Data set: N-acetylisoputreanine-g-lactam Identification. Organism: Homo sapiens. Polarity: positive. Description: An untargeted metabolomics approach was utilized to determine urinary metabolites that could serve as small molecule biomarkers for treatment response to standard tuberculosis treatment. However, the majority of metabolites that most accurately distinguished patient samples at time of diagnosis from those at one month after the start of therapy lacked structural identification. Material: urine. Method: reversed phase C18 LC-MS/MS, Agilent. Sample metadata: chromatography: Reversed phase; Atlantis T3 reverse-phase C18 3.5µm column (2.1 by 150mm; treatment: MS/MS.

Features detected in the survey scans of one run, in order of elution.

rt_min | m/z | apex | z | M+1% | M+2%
32.29 | 328.183 | 1.7e4 | - | - | -
32.30 | 529.299 | 2.7e4 | 1 | 42 | 21
32.30 | 213.151 | 1.2e4 | - | - | -
32.30 | 285.184 | 1.0e4 | 1 | 30 | -
32.31 | 303.187 | 1.7e4 | 1 | 26 | -
32.31 | 259.188 | 1.1e4 | - | - | -
32.32 | 191.166 | 5.4e4 | 1 | 13 | -
32.32 | 413.201 | 1.5e4 | - | - | -
32.32 | 199.138 | 1.3e4 | 1 | 17 | -
32.33 | 115.111 | 1.6e4 | - | - | -
32.33 | 151.112 | 1.4e4 | - | - | -
32.34 | 300.204 | 1.9e4 | - | - | -
32.34 | 171.139 | 1.4e4 | - | - | -
32.40 | 315.193 | 1.3e4 | - | - | -
32.40 | 880.517 | 1.1e4 | 1 | 58 | 21
32.41 | 616.378 | 1.3e4 | 1 | 36 | -
32.42 | 435.233 | 2.3e4 | - | - | -
32.42 | 486.245 | 1.9e4 | 1 | 40 | -
32.42 | 241.182 | 1.9e4 | 1 | 19 | -
32.42 | 386.291 | 1.3e4 | - | - | -
32.42 | 259.193 | 1.3e4 | 1 | 19 | -
32.43 | 417.221 | 2.4e4 | - | - | -
32.43 | 399.210 | 2.3e4 | - | - | -
32.43 | 397.240 | 2.1e4 | - | - | -
32.43 | 436.242 | 1.0e4 | - | - | -
32.44 | 253.152 | 2.5e4 | 1 | 17 | -
32.45 | 370.264 | 1.3e4 | - | - | -
32.47 | 450.227 | 2.8e4 | - | - | -
32.47 | 292.163 | 2.0e4 | - | - | -
32.50 | 446.246 | 6.3e4 | 1 | 30 | 16
32.50 | 451.211 | 2.8e4 | - | - | -
32.50 | 664.378 | 2.6e4 | 1 | 44 | 13
32.50 | 412.218 | 2.0e4 | - | - | -
32.51 | 235.171 | 5.2e4 | 1 | 18 | -
32.51 | 331.228 | 1.7e4 | - | - | -
32.51 | 466.316 | 1.2e4 | - | - | -
32.52 | 528.321 | 3.5e4 | - | - | -
32.52 | 529.313 | 1.8e4 | - | - | -
32.52 | 349.236 | 1.8e4 | - | - | -
32.52 | 603.322 | 1.3e4 | - | - | -
